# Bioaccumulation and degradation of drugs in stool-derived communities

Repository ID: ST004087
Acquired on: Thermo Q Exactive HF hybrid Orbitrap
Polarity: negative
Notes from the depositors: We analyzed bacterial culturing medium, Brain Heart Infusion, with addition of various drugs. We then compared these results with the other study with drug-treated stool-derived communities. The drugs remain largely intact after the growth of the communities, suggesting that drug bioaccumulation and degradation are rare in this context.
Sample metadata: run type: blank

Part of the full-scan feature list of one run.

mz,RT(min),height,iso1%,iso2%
154.0615,2.96,1.3e5,-,-
247.1294,2.96,1.2e5,-,-
361.3044,2.96,1.1e5,-,-
265.1261,2.96,7.3e4,-,-
243.1439,2.96,7.1e4,-,-
238.1069,2.96,6.1e4,-,-
216.1249,2.96,4.9e4,-,-
181.1450,2.96,4.3e4,-,-
264.1096,2.96,4.1e4,-,-
384.1109,2.96,4.1e4,-,-
357.1371,2.96,3.7e4,-,-
436.0825,2.96,3.4e4,-,-
226.1536,2.96,3.3e4,-,-
185.9469,2.96,2.9e4,-,-
337.0298,2.96,2.8e4,-,-
163.0242,2.96,2.5e4,-,-
303.0275,2.96,2.4e4,-,-
173.0087,2.96,2.3e4,-,-
249.0192,2.96,2.1e4,-,-
151.0506,2.96,2.0e4,-,-
362.8756,2.96,1.3e5,26,-
111.0079,2.96,1.1e5,-,-
140.9854,2.96,1.0e5,-,-
133.0135,2.96,9.1e4,-,-
286.9510,2.96,8.4e4,-,-
236.0709,2.96,8.1e4,-,-
112.9894,2.96,6.7e4,-,-
233.9355,2.96,5.9e4,-,-
332.0591,2.96,4.4e4,-,-
436.2295,2.96,3.5e4,-,-
195.0506,2.96,3.5e4,-,-
403.0216,2.96,3.5e4,-,-
138.9869,2.96,2.9e4,-,-
355.0202,2.96,2.8e4,-,-
235.9535,2.96,2.4e4,-,-
319.0384,2.96,2.3e4,-,-
158.0451,2.96,2.3e4,-,-
333.0180,2.96,2.3e4,-,-
135.0292,2.96,2.2e4,-,-
171.0658,2.96,2.2e4,-,-
255.8804,2.96,2.2e4,-,-
441.0196,2.96,2.1e4,-,-
353.0242,2.96,2.0e4,-,-
119.0341,2.97,2.5e5,-,-
221.1357,2.97,2.3e5,-,-
112.9620,2.97,1.8e5,-,-
351.0504,2.97,1.3e5,-,-
407.2291,2.97,1.1e5,-,-
289.1234,2.97,1.0e5,-,-
475.2168,2.97,6.2e4,-,-
253.0737,2.97,5.3e4,-,-
419.0367,2.97,3.7e4,-,-
145.0976,2.97,3.7e4,-,-
293.0486,2.97,3.5e4,-,-
210.9683,2.97,3.3e4,-,-
289.0499,2.97,3.2e4,-,-
321.0180,2.97,2.7e4,-,-
239.0148,2.97,2.2e4,-,-
149.0078,2.97,2.2e4,-,-
156.0296,2.97,2.1e4,-,-
113.0064,2.98,2.0e5,-,-
409.2297,2.98,1.2e5,-,-
367.0663,2.98,1.0e5,-,-
477.2169,2.98,6.8e4,-,-
405.0204,2.98,3.2e4,-,-
373.0315,2.98,2.8e4,-,-
343.0208,2.98,2.7e4,-,-
283.1064,2.98,2.6e4,-,-
307.0450,2.98,2.3e4,-,-
243.1714,2.98,2.1e4,-,-
316.0692,2.98,2.0e4,-,-
303.0746,2.98,1.4e5,-,-
369.0669,2.98,1.2e5,-,-
353.0505,2.98,4.6e4,-,-
375.0323,2.98,4.0e4,-,-
437.0541,2.98,3.9e4,-,-
371.0621,2.98,3.5e4,-,-
208.9731,2.98,3.2e4,-,-
164.0345,2.98,3.0e4,-,-
215.0093,2.98,2.0e4,-,-
223.9084,2.99,8.1e4,-,-
103.9756,2.99,7.2e4,-,-
89.9248,2.99,6.0e4,-,-
150.9338,2.99,2.9e4,-,-
184.0068,2.99,2.9e4,-,-
340.8600,3.00,9.0e4,-,-
262.9119,3.00,8.3e4,-,-
148.9383,3.00,7.8e4,-,-
200.8898,3.00,7.2e4,-,-
102.9327,3.00,6.5e4,-,-
406.8467,3.00,4.3e4,-,-
104.9281,3.00,4.2e4,-,-
408.8459,3.00,3.3e4,-,-
156.8998,3.00,3.2e4,-,-
277.9064,3.00,3.0e4,-,-
91.9203,3.00,2.8e4,-,-
159.9385,3.00,2.6e4,-,-
150.9156,3.00,2.5e4,-,-
178.9027,3.00,2.4e4,-,-
124.9542,3.00,2.3e4,-,-
